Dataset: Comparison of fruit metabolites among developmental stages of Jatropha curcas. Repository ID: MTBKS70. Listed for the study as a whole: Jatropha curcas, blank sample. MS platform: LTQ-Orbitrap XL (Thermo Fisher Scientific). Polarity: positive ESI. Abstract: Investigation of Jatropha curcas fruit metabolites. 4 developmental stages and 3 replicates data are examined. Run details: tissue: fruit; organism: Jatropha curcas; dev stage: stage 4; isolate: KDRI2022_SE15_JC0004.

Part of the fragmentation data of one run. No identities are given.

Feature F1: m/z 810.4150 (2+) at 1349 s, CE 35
big peaks, 40-100%	679.7903	680.5349	736.3657	737.0660
mid-size peaks, 10-40%	666.0378	722.2921	723.0950	788.1153	801.7830	1065.4601	1164.4714	1165.4626	1221.4806
small peaks, 0-10%	1222.5708

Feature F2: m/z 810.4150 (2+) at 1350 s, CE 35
big peaks, 40-100%	736.5597
mid-size peaks, 10-40%	666.0880	679.7538	680.5449	737.5076	788.6003	802.0294	1164.4235	1165.4819
small peaks, 0-10%	722.4218	787.8480	801.3465	1065.3983	1221.4319

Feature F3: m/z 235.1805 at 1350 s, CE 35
big peaks, 40-100%	86.0675
small peaks, 0-10%	87.0614

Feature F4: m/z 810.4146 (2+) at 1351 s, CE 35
big peaks, 40-100%	680.0696	736.2648	737.0788
mid-size peaks, 10-40%	666.1273	681.0011	722.5948	788.0450	793.5934	801.7051	1065.4543	1164.4194	1165.5165	1221.4829
small peaks, 0-10%	1222.5549

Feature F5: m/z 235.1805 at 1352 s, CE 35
big peaks, 40-100%	86.0658
small peaks, 0-10%	87.0414

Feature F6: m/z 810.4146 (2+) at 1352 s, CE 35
big peaks, 40-100%	679.8188	680.4402	736.3220	737.0263	801.9752
mid-size peaks, 10-40%	665.8726	666.5341	722.6212	787.9026	788.5515	1065.4169	1164.4003	1165.4103	1221.5043

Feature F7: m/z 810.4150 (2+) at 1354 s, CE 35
big peaks, 40-100%	680.5423	736.7457	802.1638
mid-size peaks, 10-40%	666.5888	679.8473	722.7618	737.4562	788.2974	1164.5094	1165.4271
small peaks, 0-10%	665.9581	1065.5735	1066.4333	1166.4802

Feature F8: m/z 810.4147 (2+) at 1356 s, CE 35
big peaks, 40-100%	679.7696	680.5831	736.3161	737.0157	801.9734
mid-size peaks, 10-40%	666.0808	723.1193	737.9988	788.0789	1065.4470	1164.4634	1165.5076	1221.4692
small peaks, 0-10%	722.3706

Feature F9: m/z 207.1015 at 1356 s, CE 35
big peaks, 40-100%	176.0750
mid-size peaks, 10-40%	175.1200	177.0843	192.1330
small peaks, 0-10%	151.0991	179.0517

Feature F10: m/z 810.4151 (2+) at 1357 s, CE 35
big peaks, 40-100%	680.0503	736.3608	737.0475
mid-size peaks, 10-40%	666.1207	681.0017	722.5635	788.0805	801.7464	1065.3966	1164.4248	1165.5002	1221.5222
small peaks, 0-10%	737.9877	1222.5023

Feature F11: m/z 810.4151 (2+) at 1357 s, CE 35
big peaks, 40-100%	679.8473	680.4650	736.3122	736.9186	801.9789	1164.4282
mid-size peaks, 10-40%	666.5035	722.6620	737.6005	787.8343	788.5826	1065.5001	1165.4836	1221.4744

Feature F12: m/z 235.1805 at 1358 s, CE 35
big peaks, 40-100%	86.0332
small peaks, 0-10%	87.0837

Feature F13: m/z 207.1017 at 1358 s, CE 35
big peaks, 40-100%	176.0725
mid-size peaks, 10-40%	175.0875	177.0878	192.0089
small peaks, 0-10%	151.0039	179.1381	189.0228

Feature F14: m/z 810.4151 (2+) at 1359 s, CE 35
big peaks, 40-100%	679.8027	680.5849	736.3796	737.1044
mid-size peaks, 10-40%	666.1942	722.4158	788.0280	801.7240	1065.4799	1164.4094	1165.4363	1221.4851
small peaks, 0-10%	723.1144	793.0754

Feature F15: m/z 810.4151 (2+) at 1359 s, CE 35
big peaks, 40-100%	680.0893	736.5566
mid-size peaks, 10-40%	666.0694	722.5519	737.5707	788.5427	801.4995	802.1757	1164.4401	1165.4937
small peaks, 0-10%	787.8851	793.3880	1065.4020	1221.4307

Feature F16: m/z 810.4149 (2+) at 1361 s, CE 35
big peaks, 40-100%	679.8160	680.5751	736.3699	737.0363
mid-size peaks, 10-40%	666.1063	722.6171	787.8801	788.5480	801.9406	1065.3678	1164.3810	1165.4651	1221.4629
small peaks, 0-10%	1222.5508

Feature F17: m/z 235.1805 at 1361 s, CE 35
big peaks, 40-100%	86.0373
small peaks, 0-10%	87.0596

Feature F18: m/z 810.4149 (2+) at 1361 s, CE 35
big peaks, 40-100%	679.8181	680.5671	736.3376	737.0807	801.8132
mid-size peaks, 10-40%	665.8203	666.5777	722.6259	738.0394	788.1696	1065.3689	1164.3643	1165.4680	1221.4753

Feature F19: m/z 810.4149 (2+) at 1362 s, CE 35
big peaks, 40-100%	680.0537	736.6021
mid-size peaks, 10-40%	666.0426	681.0350	737.5615	801.7640	1065.3885	1164.4541	1165.5022
small peaks, 0-10%	722.4109	723.1147	787.7989	788.5144	1221.4875

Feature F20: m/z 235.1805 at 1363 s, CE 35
big peaks, 40-100%	86.0196
small peaks, 0-10%	87.0789

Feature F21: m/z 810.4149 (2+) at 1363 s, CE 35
big peaks, 40-100%	680.0945	736.2902	737.0230	801.9188
mid-size peaks, 10-40%	665.7714	666.5095	681.1361	723.0905	738.0799	788.1339	1065.3724	1164.4587	1165.4774	1221.4919

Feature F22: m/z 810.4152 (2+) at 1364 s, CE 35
big peaks, 40-100%	736.5583
mid-size peaks, 10-40%	679.7816	680.5417	737.5193	788.0568	801.9951	1164.4940	1165.4779
small peaks, 0-10%	665.8674	666.6439	722.4089	723.0195	1065.5110	1221.4890

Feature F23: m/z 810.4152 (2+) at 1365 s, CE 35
big peaks, 40-100%	680.0432	736.3894	737.0656	801.9241
mid-size peaks, 10-40%	331.1242	665.8528	681.0775	722.3589	738.0167	788.0631	1065.3971	1164.4027	1165.4819	1222.5007

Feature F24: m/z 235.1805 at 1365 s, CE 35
big peaks, 40-100%	86.0588
small peaks, 0-10%	87.0290

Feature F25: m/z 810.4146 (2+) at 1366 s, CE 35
big peaks, 40-100%	736.5541
mid-size peaks, 10-40%	331.0762	666.5047	679.7854	680.5466	722.6363	737.5153	788.5255	793.0442	801.6911	1164.4432	1165.5511
small peaks, 0-10%	787.7697	1065.4091

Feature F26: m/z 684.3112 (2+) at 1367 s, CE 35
big peaks, 40-100%	618.3062	618.9373
mid-size peaks, 10-40%	639.4604
small peaks, 0-10%	568.8710	619.9326	640.3362	657.5046	910.2729	911.2823	1235.3873

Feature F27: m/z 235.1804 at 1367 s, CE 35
big peaks, 40-100%	86.0559
small peaks, 0-10%	87.1333

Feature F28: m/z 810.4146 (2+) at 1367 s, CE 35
big peaks, 40-100%	680.1435	737.0177	802.4686
mid-size peaks, 10-40%	331.0926	666.1714	681.0278	722.6733	736.2935	788.2133	793.0482	801.7804	1164.4611	1165.4399	1222.4955

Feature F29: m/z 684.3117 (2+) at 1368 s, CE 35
big peaks, 40-100%	618.2371	618.9034
mid-size peaks, 10-40%	639.1898	639.9555	910.2651
small peaks, 0-10%	620.0323	657.5351	911.2959	1235.3358	1236.4701

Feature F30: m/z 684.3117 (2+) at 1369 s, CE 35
big peaks, 40-100%	618.4870
mid-size peaks, 10-40%	619.4610	639.4835
small peaks, 0-10%	640.4804	910.3164	1235.3649

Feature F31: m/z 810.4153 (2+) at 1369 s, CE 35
big peaks, 40-100%	680.1275	736.6576
mid-size peaks, 10-40%	331.0581	666.1443	680.9634	722.8155	737.4745	788.5651	793.1204	801.7307	802.4830	1164.4395	1165.4392
small peaks, 0-10%	1222.5020

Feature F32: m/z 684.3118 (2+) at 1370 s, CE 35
big peaks, 40-100%	618.2110	618.9554
mid-size peaks, 10-40%	639.2794	639.9767	910.2824
small peaks, 0-10%	569.0218	630.5151	657.2928	1023.2726	1235.4338	1236.4384

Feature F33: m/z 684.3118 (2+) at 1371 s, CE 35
big peaks, 40-100%	618.5029
mid-size peaks, 10-40%	619.4467	639.4475
small peaks, 0-10%	640.4536	657.5165	910.3056

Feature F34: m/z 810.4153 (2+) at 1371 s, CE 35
big peaks, 40-100%	680.5041	736.9872	802.3115
mid-size peaks, 10-40%	331.0872	679.7433	722.6863	736.2687	788.5686	1165.4308
small peaks, 0-10%	792.8082	793.8787	1066.4315	1164.4099	1222.5593

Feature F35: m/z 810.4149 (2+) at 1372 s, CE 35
big peaks, 40-100%	680.4854	736.3909	737.1215
mid-size peaks, 10-40%	330.9814	666.0847	679.8282	722.4208	788.0458	792.8419	802.0380	1065.4175	1164.3652	1165.5222	1221.4503

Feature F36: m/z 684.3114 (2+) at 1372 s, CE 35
big peaks, 40-100%	618.4715
mid-size peaks, 10-40%	619.4738	639.6508
small peaks, 0-10%	910.2413

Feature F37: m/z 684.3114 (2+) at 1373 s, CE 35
big peaks, 40-100%	618.5026
mid-size peaks, 10-40%	619.4467	639.5132
small peaks, 0-10%	617.4197	640.5453	657.6030	910.2593	911.3465

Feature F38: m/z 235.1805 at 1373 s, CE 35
big peaks, 40-100%	86.0563	87.0395
small peaks, 0-10%	166.1113

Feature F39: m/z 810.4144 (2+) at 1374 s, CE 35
big peaks, 40-100%	680.0562	736.5631
mid-size peaks, 10-40%	722.6215	737.5515	787.8648	801.7059	1164.4585	1165.4283
small peaks, 0-10%	665.8217	666.4761	788.5635	793.4420	1065.4729	1221.5409

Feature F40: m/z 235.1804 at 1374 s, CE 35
big peaks, 40-100%	86.0492
small peaks, 0-10%	87.0474

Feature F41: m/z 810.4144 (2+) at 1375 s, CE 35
big peaks, 40-100%	736.6103
mid-size peaks, 10-40%	679.8015	680.5763	722.7486	737.6436	788.0435	801.7579	1164.4489	1165.5039
small peaks, 0-10%	331.0583	666.0701	793.1117	1065.4075	1221.4644

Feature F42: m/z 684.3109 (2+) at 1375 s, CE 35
big peaks, 40-100%	618.2053
mid-size peaks, 10-40%	618.8211	639.2133	910.2415
small peaks, 0-10%	568.8216	639.9258	657.1850	1235.3832

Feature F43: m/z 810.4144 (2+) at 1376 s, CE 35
big peaks, 40-100%	736.5639
mid-size peaks, 10-40%	666.0591	679.8127	680.4908	722.6020	737.5229	788.0279	1164.4259	1165.4404
small peaks, 0-10%	793.5637	801.4308	802.0504	1065.5105	1221.4360

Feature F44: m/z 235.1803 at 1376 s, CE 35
big peaks, 40-100%	86.0560
small peaks, 0-10%	87.0447

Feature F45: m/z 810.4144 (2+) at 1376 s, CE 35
big peaks, 40-100%	680.0226	736.5780
mid-size peaks, 10-40%	666.1093	680.9478	737.5259	787.8301	801.7596	1164.4644	1165.4463
small peaks, 0-10%	722.4283	788.6409	793.0081	802.4274	1065.4196

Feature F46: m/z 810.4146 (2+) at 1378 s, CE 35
big peaks, 40-100%	679.8265	736.3760	737.1558
mid-size peaks, 10-40%	665.8609	666.5336	680.5336	722.6002	788.0880	802.0184	1065.4242	1164.3960	1165.4260
small peaks, 0-10%	793.1099	1222.5262

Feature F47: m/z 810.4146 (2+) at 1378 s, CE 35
big peaks, 40-100%	736.6269
mid-size peaks, 10-40%	666.1182	679.8553	680.6791	737.4665	788.0389	801.7603	1164.5098	1165.4971
small peaks, 0-10%	723.0839	738.1176	789.0143	793.1475	1065.4054

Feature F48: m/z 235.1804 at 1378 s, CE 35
big peaks, 40-100%	86.0669
small peaks, 0-10%	87.1145

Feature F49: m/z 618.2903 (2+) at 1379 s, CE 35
big peaks, 40-100%	568.8707	910.2868
mid-size peaks, 10-40%	512.3315	609.4885	911.2492	1023.2833	1136.3668
small peaks, 0-10%	227.0352	326.1241	455.8792	527.7653	581.2520	909.6736	1024.4385

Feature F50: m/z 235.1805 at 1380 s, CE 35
big peaks, 40-100%	86.0438
small peaks, 0-10%	87.0520

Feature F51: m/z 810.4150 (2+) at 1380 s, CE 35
big peaks, 40-100%	736.5688
mid-size peaks, 10-40%	666.0853	679.7712	680.5016	737.5193	788.0327	801.9062	1164.4423	1165.4683
small peaks, 0-10%	722.3354	723.0789	1065.4321	1221.4056	1222.4624

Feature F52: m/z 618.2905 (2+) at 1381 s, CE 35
big peaks, 40-100%	568.7578	910.3475	911.3666
mid-size peaks, 10-40%	512.3362	569.4160	609.4718	909.7105	1023.2945	1136.4006
small peaks, 0-10%	326.2545	527.6776	581.2087	608.5557	1024.4468

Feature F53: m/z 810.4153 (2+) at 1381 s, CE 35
big peaks, 40-100%	736.5742
mid-size peaks, 10-40%	666.0805	679.7630	680.4125	722.5764	737.5816	787.9977	801.7150	1164.4204	1165.4994
small peaks, 0-10%	681.0963	793.2017	1065.4601	1221.4785

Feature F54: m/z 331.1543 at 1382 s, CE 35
big peaks, 40-100%	287.0631	313.1248
mid-size peaks, 10-40%	151.0641	189.0580	285.1199	314.1423
small peaks, 0-10%	207.0398	281.1317	288.1616

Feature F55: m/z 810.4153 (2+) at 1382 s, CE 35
big peaks, 40-100%	680.5676	736.3385	737.0668	801.8118
mid-size peaks, 10-40%	665.7890	679.7676	722.3730	723.0856	787.8132	788.4144	802.5640	1065.4375	1164.4021	1165.4747

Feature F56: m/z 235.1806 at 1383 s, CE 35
big peaks, 40-100%	86.0668	87.0561
small peaks, 0-10%	166.0804

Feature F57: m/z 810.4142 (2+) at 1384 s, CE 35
big peaks, 40-100%	736.5816
mid-size peaks, 10-40%	679.7763	680.5101	723.1030	737.5081	788.0609	801.7538	1164.3634	1165.4510
small peaks, 0-10%	665.8089	666.5135	793.4902	1065.4281	1221.3976

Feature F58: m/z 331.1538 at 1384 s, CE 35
big peaks, 40-100%	287.0638	313.1190
mid-size peaks, 10-40%	151.0963	189.0802	285.1528	314.2219
small peaks, 0-10%	207.0261	255.0511	281.1373	288.1801

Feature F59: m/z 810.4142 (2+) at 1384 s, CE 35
big peaks, 40-100%	680.1035	736.7391	802.0941
mid-size peaks, 10-40%	666.1328	681.0286	722.7299	737.5198	788.1553	1164.4417	1165.4580
small peaks, 0-10%	788.9523	1065.3979	1066.4679	1222.5072

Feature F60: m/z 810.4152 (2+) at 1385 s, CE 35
big peaks, 40-100%	679.8043	680.5665	736.3007	736.9167
mid-size peaks, 10-40%	666.5604	722.3049	737.5881	787.8458	788.5651	802.0798	1065.4402	1164.4353	1165.4462	1221.4524

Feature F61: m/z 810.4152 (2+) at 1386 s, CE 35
big peaks, 40-100%	680.0549	736.4041	737.0545
mid-size peaks, 10-40%	665.8594	681.0663	722.6009	788.0522	801.7415	1164.4109	1165.4192	1221.3955
small peaks, 0-10%	738.0756	802.5938	1065.4634

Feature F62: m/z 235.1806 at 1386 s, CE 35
big peaks, 40-100%	86.0489
small peaks, 0-10%	87.0889

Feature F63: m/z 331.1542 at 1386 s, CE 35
big peaks, 40-100%	287.1396	313.1369
mid-size peaks, 10-40%	151.0623	189.1707	285.1682
small peaks, 0-10%	207.1688	255.2106	281.2316

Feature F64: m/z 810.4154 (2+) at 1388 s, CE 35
big peaks, 40-100%	680.0637	736.3054	736.9067	801.7888
mid-size peaks, 10-40%	666.6021	681.0275	723.0289	737.6125	787.8240	788.7462	1065.3899	1164.5640	1165.4855	1221.5391

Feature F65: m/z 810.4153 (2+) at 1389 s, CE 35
big peaks, 40-100%	736.5822
mid-size peaks, 10-40%	666.0333	679.7769	680.4549	722.6076	737.5467	788.1790	802.0776	1164.3558	1165.4425
small peaks, 0-10%	793.5826	1065.4044	1166.4034	1221.4121

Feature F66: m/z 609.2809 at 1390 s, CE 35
big peaks, 40-100%	397.2415	398.2113	448.2368	449.2146
mid-size peaks, 10-40%	195.0711	366.2463	369.3176	437.2891	578.2702
small peaks, 0-10%	236.1437	365.2571	368.2199	436.3055	577.3414

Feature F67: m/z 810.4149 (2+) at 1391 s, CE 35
big peaks, 40-100%	736.5805
mid-size peaks, 10-40%	679.8685	680.5421	722.6248	737.5138	787.8329	801.6688	1164.4584	1165.4292
small peaks, 0-10%	665.8497	666.5230	788.5749	793.2811	1065.4487

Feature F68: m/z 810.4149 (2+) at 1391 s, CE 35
big peaks, 40-100%	679.8763	680.6595	736.3171	737.0923	801.8074
mid-size peaks, 10-40%	665.7908	722.3560	723.1453	788.0624	1065.3784	1164.5193	1165.5251	1221.4935
small peaks, 0-10%	666.5843

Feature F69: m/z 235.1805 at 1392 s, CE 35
big peaks, 40-100%	86.0112
small peaks, 0-10%	87.1127

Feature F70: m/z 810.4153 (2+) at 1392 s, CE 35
big peaks, 40-100%	679.9992	736.5649
mid-size peaks, 10-40%	666.1110	681.0544	722.6776	737.5363	787.8511	788.6451	801.6721	1164.4648	1165.4810
small peaks, 0-10%	793.0575	1065.3967	1221.4636

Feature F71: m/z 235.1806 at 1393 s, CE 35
big peaks, 40-100%	86.0595
small peaks, 0-10%	87.1154

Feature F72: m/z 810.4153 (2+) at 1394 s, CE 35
big peaks, 40-100%	680.1528	736.6879	802.0945
mid-size peaks, 10-40%	666.2221	681.0041	722.8481	737.4832	788.1644	1164.4042	1165.4270
small peaks, 0-10%	802.9450	1065.4559	1066.4005	1222.4177

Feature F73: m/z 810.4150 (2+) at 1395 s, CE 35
big peaks, 40-100%	680.0558	736.3163	737.0200
mid-size peaks, 10-40%	665.8378	681.0128	722.6616	788.0215	801.7104	1065.4340	1164.3837	1165.4414	1221.4854
small peaks, 0-10%	793.6368	1222.4136

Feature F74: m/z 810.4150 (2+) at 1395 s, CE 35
big peaks, 40-100%	680.0744	736.6022
mid-size peaks, 10-40%	722.6496	737.4187	802.0424	1164.4962
small peaks, 0-10%	665.8583	666.5331	680.9030	787.8159	788.5634	1065.4371	1165.4147	1221.4978

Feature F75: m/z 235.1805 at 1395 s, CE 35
big peaks, 40-100%	86.1054	87.0564
small peaks, 0-10%	166.1215

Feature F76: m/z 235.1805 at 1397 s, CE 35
big peaks, 40-100%	86.0328
small peaks, 0-10%	87.1254

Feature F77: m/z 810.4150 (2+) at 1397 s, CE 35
big peaks, 40-100%	680.1588	736.3532	737.0145	802.0468
mid-size peaks, 10-40%	666.1777	681.0066	723.0983	788.1669	1164.4393	1165.5371	1221.5059	1222.4882
small peaks, 0-10%	1065.3497	1066.4486

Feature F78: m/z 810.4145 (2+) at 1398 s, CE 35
big peaks, 40-100%	680.0309	736.5529
mid-size peaks, 10-40%	666.0754	681.1315	722.6169	737.5441	787.8123	801.7103	1164.3625	1165.4526
small peaks, 0-10%	727.9960	788.7870	1065.4913	1221.5131

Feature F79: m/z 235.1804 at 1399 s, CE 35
big peaks, 40-100%	86.0454
small peaks, 0-10%	87.0964

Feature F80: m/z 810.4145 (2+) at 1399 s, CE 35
big peaks, 40-100%	680.2202	736.7233	802.1193
mid-size peaks, 10-40%	666.1930	723.1126	737.5007	788.5767	1164.4109	1165.4581
small peaks, 0-10%	681.0599	1065.4733	1066.3707	1221.4309	1222.4282

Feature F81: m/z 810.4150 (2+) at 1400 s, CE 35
big peaks, 40-100%	680.0590	736.3853	737.1429	801.7837
mid-size peaks, 10-40%	666.4974	681.0394	722.6213	787.9302	788.6158	793.7109	1065.4010	1164.4269	1165.4396	1221.4657

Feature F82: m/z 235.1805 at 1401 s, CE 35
big peaks, 40-100%	86.0260

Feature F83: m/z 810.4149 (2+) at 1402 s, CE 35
big peaks, 40-100%	680.0347	736.5703
mid-size peaks, 10-40%	666.0423	680.9957	722.6303	737.5030	801.7449	1164.3981	1165.5498
small peaks, 0-10%	787.7958	788.4944	793.2097	1065.3750	1221.4778

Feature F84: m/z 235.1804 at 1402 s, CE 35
big peaks, 40-100%	86.0333
small peaks, 0-10%	87.0742

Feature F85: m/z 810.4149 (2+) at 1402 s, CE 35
big peaks, 40-100%	679.8422	680.6247	736.3542	737.1432	801.9584
mid-size peaks, 10-40%	666.1266	722.5793	787.8422	788.5245	1065.3726	1164.4707	1165.4963	1221.4185
small peaks, 0-10%	1222.5226

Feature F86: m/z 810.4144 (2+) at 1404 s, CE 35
big peaks, 40-100%	736.5112
mid-size peaks, 10-40%	666.0090	679.7723	680.5679	722.7440	737.4816	788.0331	801.7888	1164.4830	1165.5358
small peaks, 0-10%	793.4388	1065.4763	1221.4958	1222.5078

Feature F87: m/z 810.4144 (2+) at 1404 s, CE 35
big peaks, 40-100%	679.7990	680.4819	736.3483	737.0662
mid-size peaks, 10-40%	665.8387	723.0373	787.8106	788.5016	801.7568	802.5950	1065.4326	1164.4233	1165.4404	1221.4384

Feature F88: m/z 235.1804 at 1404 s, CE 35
big peaks, 40-100%	86.0510
small peaks, 0-10%	87.0277

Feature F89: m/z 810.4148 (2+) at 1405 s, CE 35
big peaks, 40-100%	679.8367	680.4612	736.3228	737.0593
mid-size peaks, 10-40%	666.1125	723.0080	788.1014	801.8375	1065.3773	1164.4561	1165.5645	1221.4294
small peaks, 0-10%	722.3388	738.0014

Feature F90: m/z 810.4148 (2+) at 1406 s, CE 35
big peaks, 40-100%	679.7847	680.4977	736.3267	737.0108	801.8041
mid-size peaks, 10-40%	666.0402	723.0845	787.8439	788.5977	802.5956	1065.3961	1164.4125	1165.4250	1221.4613

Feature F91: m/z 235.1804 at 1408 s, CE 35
big peaks, 40-100%	86.0309
small peaks, 0-10%	87.1162
